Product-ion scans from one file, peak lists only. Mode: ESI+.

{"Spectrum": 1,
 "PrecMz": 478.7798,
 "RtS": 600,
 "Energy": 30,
 "mz": [70.063, 71.066, 72.079, 80.946, 86.095, 127.085, 155.080, 156.083, 226.154, 254.149, 255.152, 314.101, 339.238, 367.234, 422.237, 478.779],
 "I": [100, 4, 14, 6, 9, 10, 84, 6, 13, 48, 6, 3, 7, 4, 2, 16]}

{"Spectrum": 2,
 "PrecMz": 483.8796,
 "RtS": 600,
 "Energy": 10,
 "mz": [134.043, 203.065, 231.060, 346.087, 459.170, 477.876, 478.210, 478.540, 483.879],
 "I": [1, 1, 5, 1, 1, 5, 3, 1, 100]}

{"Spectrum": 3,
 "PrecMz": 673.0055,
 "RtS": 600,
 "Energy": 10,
 "mz": [189.016, 524.931, 574.981, 673.005],
 "I": [2, 1, 3, 100]}

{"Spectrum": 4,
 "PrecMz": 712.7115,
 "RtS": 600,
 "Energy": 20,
 "mz": [80.945, 516.246, 553.319, 706.708, 707.039, 707.372, 707.706, 708.039, 712.711],
 "I": [1, 1, 1, 10, 23, 20, 11, 4, 100]}

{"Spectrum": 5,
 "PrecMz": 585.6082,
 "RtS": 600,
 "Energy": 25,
 "mz": [110.069, 187.106, 352.160, 431.195, 431.696, 439.193, 481.719, 508.239, 508.573, 508.907, 514.242, 514.577, 514.911, 516.249, 537.234, 541.263, 546.241, 547.267, 547.599, 573.600, 573.933, 574.265, 579.604, 579.938, 580.273, 580.605, 581.760, 585.608],
 "I": [17, 10, 12, 8, 3, 4, 5, 16, 11, 4, 32, 28, 10, 4, 3, 3, 4, 6, 5, 6, 8, 3, 36, 34, 16, 4, 3, 100]}

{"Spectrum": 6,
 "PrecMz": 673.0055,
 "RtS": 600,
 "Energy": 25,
 "mz": [84.045, 101.071, 129.102, 197.129, 215.139, 225.124, 243.134, 246.156, 258.108, 332.664, 353.182, 371.193, 586.625, 592.297, 595.286, 606.801, 638.801, 639.301, 645.669, 646.003, 651.673, 652.006, 652.340, 663.343, 667.002, 667.336, 667.670, 673.005],
 "I": [7, 24, 8, 7, 30, 9, 9, 15, 10, 11, 16, 10, 8, 6, 8, 7, 23, 11, 7, 7, 21, 23, 11, 7, 23, 25, 16, 100]}

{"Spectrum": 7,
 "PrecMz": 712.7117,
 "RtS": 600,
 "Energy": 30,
 "mz": [70.062, 84.078, 129.100, 186.085, 200.137, 226.153, 257.122, 367.207, 368.190, 385.217, 453.280, 462.281, 463.263, 481.275, 482.278, 498.302, 516.248, 516.749, 698.336, 701.035, 701.369, 706.707, 707.039, 707.369, 707.706, 707.843, 708.040, 712.711],
 "I": [11, 9, 79, 12, 15, 20, 23, 14, 16, 11, 13, 17, 12, 44, 13, 11, 13, 9, 10, 21, 19, 52, 100, 60, 38, 36, 13, 31]}

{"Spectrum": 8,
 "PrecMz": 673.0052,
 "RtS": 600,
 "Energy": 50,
 "mz": [70.066, 84.045, 84.081, 86.097, 87.079, 100.087, 101.071, 102.055, 112.087, 129.066, 129.103, 141.066, 157.097, 170.118, 171.113, 175.119, 183.149, 185.092, 195.077, 197.129, 212.103, 215.139, 224.176, 225.124, 240.098, 240.134, 241.082, 246.156],
 "I": [100, 92, 73, 94, 9, 7, 57, 27, 7, 16, 98, 7, 14, 9, 8, 10, 21, 10, 8, 27, 14, 40, 7, 9, 8, 18, 8, 17]}

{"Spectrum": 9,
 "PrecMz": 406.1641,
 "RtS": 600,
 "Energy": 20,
 "mz": [210.087, 406.164],
 "I": [3, 100]}

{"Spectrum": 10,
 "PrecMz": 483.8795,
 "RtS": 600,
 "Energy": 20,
 "mz": [72.079, 80.946, 86.094, 88.037, 134.043, 159.075, 185.054, 203.065, 231.060, 232.063, 247.128, 328.077, 346.087, 347.090, 413.166, 429.714, 431.711, 432.213, 437.694, 439.533, 442.302, 471.873, 472.201, 472.535, 472.870, 477.876, 478.210, 483.879],
 "I": [9, 5, 35, 57, 25, 6, 52, 82, 100, 6, 22, 6, 38, 6, 8, 11, 25, 11, 11, 9, 6, 9, 26, 11, 9, 18, 11, 60]}

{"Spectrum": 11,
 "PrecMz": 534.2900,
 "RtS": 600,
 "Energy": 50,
 "mz": [104.107, 153.102, 154.086, 155.089, 171.113, 172.097, 196.144, 197.128, 388.232, 406.242, 407.245, 534.290],
 "I": [2, 5, 25, 2, 3, 4, 2, 6, 3, 100, 10, 23]}

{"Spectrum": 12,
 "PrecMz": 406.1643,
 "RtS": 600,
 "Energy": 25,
 "mz": [60.044, 84.960, 192.077, 210.087, 211.090, 293.806, 311.816, 321.840, 334.808, 336.803, 336.825, 337.805, 337.835, 347.819, 354.836, 355.805, 360.852, 365.830, 382.801, 383.802, 388.153, 406.164],
 "I": [1, 1, 2, 13, 1, 1, 1, 2, 1, 1, 1, 1, 1, 4, 3, 1, 1, 9, 1, 1, 1, 100]}

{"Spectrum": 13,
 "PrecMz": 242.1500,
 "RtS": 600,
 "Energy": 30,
 "mz": [56.965, 83.086, 84.045, 86.097, 87.055, 100.112, 101.116, 115.050, 128.107, 131.974, 162.055, 179.001, 196.144, 197.012, 214.155, 215.023, 242.150],
 "I": [13, 3, 2, 4, 12, 100, 4, 9, 3, 2, 4, 8, 6, 68, 5, 39, 43]}

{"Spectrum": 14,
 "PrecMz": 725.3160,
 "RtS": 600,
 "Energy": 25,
 "mz": [72.078, 80.945, 86.093, 110.068, 213.157, 247.126, 346.086, 538.722, 539.223, 543.714, 552.720, 552.770, 553.221, 553.723, 588.256, 588.758, 602.254, 602.755, 603.256, 610.289, 644.799, 658.796, 659.296, 659.798, 716.310, 716.809, 719.688, 725.311],
 "I": [13, 7, 10, 10, 10, 11, 18, 29, 14, 6, 100, 7, 47, 9, 22, 14, 65, 35, 9, 7, 5, 27, 18, 6, 5, 5, 6, 64]}

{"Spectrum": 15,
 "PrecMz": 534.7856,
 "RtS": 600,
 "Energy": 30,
 "mz": [70.063, 84.042, 84.079, 101.069, 110.069, 120.079, 129.100, 226.154, 353.223, 353.723, 359.203, 383.192, 462.281, 463.263, 465.893, 466.225, 471.896, 472.231, 481.276, 506.272, 525.780, 526.028, 526.279, 526.529, 530.282, 530.531, 530.781, 531.033],
 "I": [41, 12, 12, 10, 12, 13, 100, 55, 34, 11, 18, 11, 16, 13, 20, 14, 31, 17, 34, 16, 13, 22, 26, 13, 22, 32, 36, 17]}

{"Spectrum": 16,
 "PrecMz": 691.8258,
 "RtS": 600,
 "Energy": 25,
 "mz": [72.081, 74.060, 84.045, 102.055, 120.081, 129.102, 145.097, 173.092, 173.128, 183.113, 187.071, 188.075, 201.087, 201.123, 205.082, 230.150, 258.109, 276.119, 277.122, 284.161, 302.135, 306.145, 377.166, 545.263],
 "I": [26, 11, 9, 17, 15, 15, 8, 29, 7, 5, 100, 6, 36, 7, 30, 12, 5, 15, 3, 8, 19, 3, 17, 4]}

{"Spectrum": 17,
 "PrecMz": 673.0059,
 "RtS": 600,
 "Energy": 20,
 "mz": [101.071, 189.016, 215.139, 243.134, 246.156, 258.109, 332.664, 353.182, 371.192, 397.185, 524.934, 574.981, 592.296, 592.633, 629.992, 630.326, 638.803, 639.302, 649.327, 651.673, 652.006, 652.340, 663.747, 667.002, 667.337, 667.669, 668.003, 673.005],
 "I": [1, 2, 2, 1, 2, 1, 1, 1, 1, 1, 1, 3, 1, 1, 1, 1, 2, 1, 1, 5, 5, 3, 1, 8, 7, 4, 3, 100]}

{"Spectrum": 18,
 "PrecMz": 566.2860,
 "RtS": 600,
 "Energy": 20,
 "mz": [74.060, 84.045, 86.097, 101.071, 102.055, 120.081, 132.102, 148.061, 201.087, 230.114, 240.098, 242.150, 243.134, 258.108, 260.161, 261.164, 279.967, 329.146, 329.181, 354.166, 371.193, 372.177, 389.203, 400.982, 436.709, 443.224, 460.241, 544.275],
 "I": [11, 15, 47, 50, 38, 9, 50, 9, 23, 62, 24, 49, 50, 30, 100, 10, 8, 34, 32, 9, 10, 12, 15, 66, 11, 25, 18, 16]}

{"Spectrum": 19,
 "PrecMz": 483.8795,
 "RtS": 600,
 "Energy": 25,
 "mz": [72.079, 80.946, 86.094, 88.037, 110.069, 134.043, 159.074, 185.054, 201.122, 203.065, 204.068, 213.158, 231.060, 247.128, 346.088, 364.166, 423.696, 429.714, 430.215, 431.711, 432.214, 437.073, 437.693, 438.194, 442.301, 472.201, 472.533, 473.230],
 "I": [39, 11, 69, 96, 20, 22, 11, 100, 10, 86, 7, 11, 74, 34, 30, 8, 12, 17, 10, 24, 12, 8, 43, 18, 8, 10, 10, 10]}

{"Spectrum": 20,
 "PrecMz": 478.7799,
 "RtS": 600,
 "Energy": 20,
 "mz": [70.063, 80.946, 86.094, 155.080, 226.154, 254.149, 255.152, 320.829, 339.238, 367.234, 368.236, 408.846, 413.232, 413.731, 422.237, 469.774, 470.268, 478.780],
 "I": [4, 1, 1, 5, 1, 8, 1, 1, 1, 2, 1, 1, 2, 1, 1, 1, 2, 100]}

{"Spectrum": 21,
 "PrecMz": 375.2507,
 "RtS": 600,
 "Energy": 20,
 "mz": [72.081, 80.948, 82.945, 86.096, 120.081, 147.076, 164.921, 245.924, 263.935, 280.992, 284.890, 292.927, 304.986, 306.944, 310.898, 324.954, 334.159, 335.116, 335.167, 335.189, 342.964, 353.127, 353.200, 375.250],
 "I": [4, 2, 1, 2, 2, 1, 2, 3, 2, 1, 2, 1, 1, 1, 1, 6, 3, 3, 4, 1, 1, 7, 1, 100]}

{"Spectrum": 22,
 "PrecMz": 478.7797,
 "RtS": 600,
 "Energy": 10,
 "mz": [178.228, 408.846, 478.779],
 "I": [1, 1, 100]}

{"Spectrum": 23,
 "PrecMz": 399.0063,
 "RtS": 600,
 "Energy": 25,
 "mz": [62.982, 171.005, 210.998, 232.980, 233.983, 250.990],
 "I": [30, 5, 15, 100, 5, 5]}

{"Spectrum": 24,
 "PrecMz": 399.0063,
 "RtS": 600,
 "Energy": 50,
 "mz": [56.965, 62.982, 70.065, 197.012, 201.043, 207.001, 232.980],
 "I": [6, 100, 2, 2, 2, 4, 2]}

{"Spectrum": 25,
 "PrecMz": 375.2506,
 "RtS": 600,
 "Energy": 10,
 "mz": [245.924, 284.890, 289.950, 334.159, 334.948, 335.101, 335.166, 352.857, 352.925, 370.868, 375.250],
 "I": [1, 1, 1, 3, 1, 1, 2, 1, 1, 1, 100]}

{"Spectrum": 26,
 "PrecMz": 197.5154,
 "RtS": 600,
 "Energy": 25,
 "mz": [56.965, 70.065, 72.081, 84.045, 86.097, 107.007, 108.045, 111.999, 112.976, 113.964, 121.005, 130.010, 131.974, 139.015, 149.023, 152.053, 152.107, 156.048, 168.980, 169.134, 172.010, 175.035, 179.002, 179.118, 180.102, 186.007, 186.990, 195.013],
 "I": [9, 7, 9, 4, 4, 4, 3, 4, 9, 2, 44, 100, 3, 14, 18, 7, 4, 4, 3, 5, 6, 10, 4, 3, 3, 22, 5, 36]}

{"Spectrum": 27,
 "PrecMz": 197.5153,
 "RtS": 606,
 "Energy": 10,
 "mz": [112.976, 144.021, 149.023, 153.026, 156.966, 167.997, 173.997, 174.977, 175.035, 177.002, 179.002, 186.007, 187.024, 195.013],
 "I": [2, 9, 20, 9, 6, 2, 3, 6, 5, 3, 2, 46, 3, 100]}

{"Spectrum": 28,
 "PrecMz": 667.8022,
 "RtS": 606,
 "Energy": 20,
 "mz": [72.080, 110.070, 231.169, 346.087, 459.171, 482.271, 495.261, 495.762, 538.723, 539.224, 552.721, 552.774, 553.222, 553.276, 553.724, 588.258, 588.758, 602.255, 602.756, 603.257, 610.285, 610.790, 611.258, 658.797, 659.294, 659.792, 667.802],
 "I": [1, 1, 2, 2, 1, 1, 1, 1, 2, 1, 10, 2, 5, 1, 1, 3, 2, 11, 6, 1, 1, 1, 1, 3, 3, 1, 100]}

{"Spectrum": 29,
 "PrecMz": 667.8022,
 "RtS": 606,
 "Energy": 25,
 "mz": [72.080, 86.095, 110.070, 231.060, 231.169, 346.087, 368.229, 374.198, 459.171, 482.272, 495.261, 538.723, 539.224, 544.211, 552.721, 552.773, 553.222, 553.275, 553.723, 588.258, 588.758, 602.255, 602.756, 611.259, 658.797, 659.294, 659.792, 667.802],
 "I": [24, 5, 18, 5, 14, 25, 3, 5, 5, 7, 7, 37, 16, 4, 82, 9, 36, 4, 6, 17, 9, 29, 17, 5, 9, 9, 4, 100]}

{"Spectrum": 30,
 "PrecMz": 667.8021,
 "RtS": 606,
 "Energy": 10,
 "mz": [667.802],
 "I": [100]}

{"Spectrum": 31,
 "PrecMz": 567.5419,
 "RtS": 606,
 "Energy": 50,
 "mz": [70.065, 84.045, 84.081, 86.097, 87.079, 101.071, 102.055, 110.072, 112.087, 129.102, 157.097, 166.061, 175.119, 178.134, 183.149, 185.092, 197.129, 215.139, 223.156, 234.124, 239.114, 240.134, 246.156, 249.098, 251.150, 267.109, 362.182, 380.193],
 "I": [100, 32, 76, 79, 6, 16, 13, 97, 6, 84, 14, 21, 8, 16, 22, 9, 7, 10, 12, 18, 10, 13, 16, 6, 39, 20, 14, 21]}

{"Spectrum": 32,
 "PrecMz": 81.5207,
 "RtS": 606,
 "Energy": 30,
 "mz": [53.039, 54.034, 56.965, 67.042, 79.054],
 "I": [5, 3, 100, 3, 2]}

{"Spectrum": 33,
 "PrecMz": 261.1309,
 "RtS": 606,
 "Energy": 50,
 "mz": [55.054, 55.935, 56.965, 57.070, 67.054, 69.070, 70.065, 79.054, 81.070, 84.960, 91.054, 93.057, 93.070, 95.086, 102.970, 105.070, 106.065, 111.892, 120.081, 120.981, 129.902, 147.913, 150.977, 165.923, 183.934, 193.918, 197.913, 261.131],
 "I": [13, 17, 92, 8, 16, 10, 10, 14, 13, 100, 20, 16, 17, 14, 28, 13, 9, 16, 17, 19, 24, 27, 9, 52, 23, 10, 8, 33]}

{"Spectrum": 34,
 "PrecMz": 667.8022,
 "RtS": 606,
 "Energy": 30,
 "mz": [72.080, 86.096, 110.071, 185.055, 203.066, 231.061, 231.170, 237.134, 252.109, 346.087, 347.091, 351.177, 368.229, 374.198, 423.696, 437.693, 459.171, 482.272, 517.227, 529.718, 530.213, 538.723, 539.224, 552.721, 553.222, 588.257, 602.254, 667.802],
 "I": [74, 18, 100, 5, 8, 22, 19, 5, 9, 61, 6, 7, 6, 7, 6, 6, 7, 9, 6, 7, 8, 73, 33, 54, 25, 9, 6, 12]}

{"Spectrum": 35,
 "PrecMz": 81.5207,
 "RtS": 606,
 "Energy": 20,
 "mz": [53.039, 56.965, 79.018],
 "I": [3, 100, 4]}

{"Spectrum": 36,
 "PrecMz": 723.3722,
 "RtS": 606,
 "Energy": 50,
 "mz": [56.050, 70.066, 72.081, 84.045, 84.081, 85.085, 86.097, 101.071, 102.055, 110.072, 112.087, 120.081, 129.103, 157.098, 183.150, 187.072, 197.165, 224.176, 231.113, 239.114, 240.134, 249.099, 251.151, 267.109, 273.120, 362.182, 373.184, 380.193],
 "I": [5, 54, 5, 13, 100, 5, 31, 10, 8, 60, 4, 5, 62, 6, 12, 10, 5, 6, 4, 9, 8, 7, 10, 19, 6, 9, 6, 9]}

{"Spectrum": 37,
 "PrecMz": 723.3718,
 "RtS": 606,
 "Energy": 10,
 "mz": [189.016, 520.277, 649.319, 723.372],
 "I": [1, 1, 1, 100]}

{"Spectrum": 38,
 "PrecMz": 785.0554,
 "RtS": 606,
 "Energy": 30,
 "mz": [60.044, 70.065, 84.044, 84.081, 86.096, 101.071, 102.055, 106.050, 129.066, 129.102, 130.105, 159.076, 183.149, 184.073, 187.071, 208.108, 211.144, 216.134, 217.082, 240.134, 258.108, 274.103, 313.187, 325.187, 369.177, 465.209, 466.190, 483.220],
 "I": [6, 21, 9, 33, 20, 8, 11, 23, 5, 100, 6, 6, 13, 10, 18, 7, 7, 5, 17, 8, 8, 5, 15, 5, 17, 12, 10, 21]}

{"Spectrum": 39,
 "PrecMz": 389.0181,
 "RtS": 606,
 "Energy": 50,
 "mz": [56.965, 105.034, 166.979, 179.002, 197.012, 215.023, 222.992, 241.002],
 "I": [100, 3, 2, 3, 29, 23, 4, 13]}

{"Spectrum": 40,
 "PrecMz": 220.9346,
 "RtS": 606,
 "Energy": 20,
 "mz": [56.964, 57.069, 84.959, 89.059, 90.976, 97.991, 102.970, 114.971, 116.002, 134.012, 137.987, 143.997, 155.933, 156.969, 157.017, 157.028, 162.007, 166.987, 174.985, 175.028, 175.908, 176.972, 178.977, 192.063, 192.911, 193.003, 198.001, 210.921],
 "I": [4, 4, 12, 14, 100, 6, 4, 21, 12, 21, 11, 5, 7, 3, 5, 5, 9, 4, 23, 12, 4, 7, 3, 5, 5, 6, 39, 4]}

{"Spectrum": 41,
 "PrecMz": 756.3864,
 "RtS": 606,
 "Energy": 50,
 "mz": [70.065, 83.061, 84.045, 84.081, 86.097, 87.079, 101.071, 102.055, 110.072, 112.087, 129.103, 166.061, 178.134, 183.150, 197.129, 212.103, 215.139, 223.156, 234.124, 239.114, 240.134, 246.156, 249.098, 251.150, 252.154, 267.109, 362.182, 380.193],
 "I": [34, 6, 16, 32, 32, 5, 16, 6, 100, 5, 43, 26, 20, 7, 5, 5, 7, 13, 20, 8, 12, 9, 5, 40, 5, 11, 9, 12]}

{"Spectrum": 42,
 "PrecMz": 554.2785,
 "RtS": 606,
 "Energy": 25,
 "mz": [70.065, 86.097, 87.100, 102.055, 115.087, 131.118, 159.076, 183.149, 187.072, 211.144, 211.977, 225.124, 240.135, 242.150, 255.967, 256.969, 325.983, 344.991, 384.734, 387.979, 389.727, 398.732, 399.233, 437.181, 441.277, 441.777, 481.715, 482.217],
 "I": [30, 100, 6, 5, 12, 20, 5, 8, 8, 5, 4, 10, 5, 31, 11, 7, 6, 5, 7, 8, 8, 19, 8, 9, 9, 4, 11, 5]}

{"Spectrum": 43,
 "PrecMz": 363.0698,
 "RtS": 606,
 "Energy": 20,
 "mz": [110.072, 149.023, 243.120, 278.023, 296.034, 322.013, 340.024, 344.171, 363.069],
 "I": [1, 1, 1, 2, 1, 1, 1, 1, 100]}

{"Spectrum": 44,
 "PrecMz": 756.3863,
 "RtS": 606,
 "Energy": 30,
 "mz": [86.097, 110.072, 166.061, 178.134, 223.156, 234.124, 246.156, 251.150, 252.154, 267.109, 332.664, 362.183, 380.193, 381.196, 415.950, 459.940, 493.277, 695.344, 697.359, 697.693, 718.692, 719.026, 719.360, 727.391, 735.054, 735.388, 735.722, 756.386],
 "I": [7, 21, 33, 6, 23, 27, 18, 100, 11, 12, 4, 7, 52, 9, 4, 9, 7, 5, 5, 5, 6, 7, 4, 4, 8, 9, 5, 10]}

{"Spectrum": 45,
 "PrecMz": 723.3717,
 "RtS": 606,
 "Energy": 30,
 "mz": [70.065, 84.081, 86.097, 110.072, 129.102, 183.149, 205.082, 211.144, 240.135, 242.186, 251.150, 267.109, 330.181, 377.167, 379.245, 431.230, 439.740, 449.717, 481.716, 482.218, 484.257, 502.266, 503.787, 551.325, 560.330, 603.845, 604.347, 688.289],
 "I": [22, 61, 25, 20, 100, 16, 8, 8, 12, 12, 8, 13, 9, 7, 12, 8, 8, 8, 23, 11, 8, 8, 11, 8, 11, 13, 8, 8]}

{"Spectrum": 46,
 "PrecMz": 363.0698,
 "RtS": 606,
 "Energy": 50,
 "mz": [55.935, 56.965, 70.065, 72.937, 81.070, 83.061, 84.045, 84.081, 86.097, 90.948, 95.061, 107.008, 110.071, 127.992, 131.008, 142.939, 146.003, 151.034, 166.979, 175.098, 193.045, 194.974, 195.060, 238.964, 239.087, 243.120, 283.113, 363.070],
 "I": [15, 19, 19, 6, 6, 8, 14, 16, 7, 6, 6, 14, 50, 14, 15, 100, 12, 12, 7, 7, 13, 7, 37, 6, 8, 22, 11, 10]}

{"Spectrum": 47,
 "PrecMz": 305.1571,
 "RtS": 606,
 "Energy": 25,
 "mz": [305.157, 305.246],
 "I": [100, 1]}

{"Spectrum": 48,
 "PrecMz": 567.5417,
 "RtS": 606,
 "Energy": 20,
 "mz": [86.097, 129.102, 166.061, 223.155, 234.124, 246.156, 251.150, 252.154, 332.664, 380.193, 397.190, 439.740, 496.282, 496.782, 539.270, 539.521, 539.766, 539.801, 540.300, 551.542, 551.793, 552.043, 552.294, 563.039, 563.287, 563.540, 563.787, 567.542],
 "I": [2, 3, 2, 1, 2, 1, 11, 1, 2, 1, 2, 1, 2, 1, 4, 4, 1, 1, 1, 4, 5, 4, 1, 1, 2, 2, 2, 100]}

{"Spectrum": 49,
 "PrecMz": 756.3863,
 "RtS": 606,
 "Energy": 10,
 "mz": [589.946, 590.949, 607.956, 756.386],
 "I": [3, 1, 2, 100]}

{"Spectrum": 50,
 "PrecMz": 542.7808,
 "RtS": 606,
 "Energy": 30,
 "mz": [60.045, 70.065, 71.069, 84.045, 84.081, 86.097, 102.055, 110.072, 115.087, 129.102, 141.066, 159.077, 183.149, 187.071, 211.144, 290.146, 297.192, 298.127, 307.132, 311.190, 366.705, 373.183, 375.218, 379.246, 437.181, 439.740, 502.225, 508.287],
 "I": [6, 100, 5, 20, 27, 56, 43, 8, 24, 20, 6, 13, 15, 18, 5, 10, 6, 5, 14, 7, 9, 11, 6, 7, 17, 5, 16, 6]}

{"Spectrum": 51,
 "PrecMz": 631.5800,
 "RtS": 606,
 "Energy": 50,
 "mz": [56.050, 70.065, 83.061, 84.045, 84.081, 86.097, 87.079, 101.071, 102.055, 110.072, 112.087, 128.082, 129.102, 130.106, 157.097, 166.061, 175.119, 183.149, 185.092, 222.124, 239.114, 239.150, 240.134, 246.156, 251.150, 267.109, 362.182, 380.193],
 "I": [6, 72, 13, 36, 80, 46, 6, 15, 13, 55, 5, 6, 100, 6, 10, 7, 6, 16, 7, 6, 7, 11, 17, 13, 13, 12, 7, 7]}

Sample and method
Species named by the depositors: Homo sapiens
Dataset: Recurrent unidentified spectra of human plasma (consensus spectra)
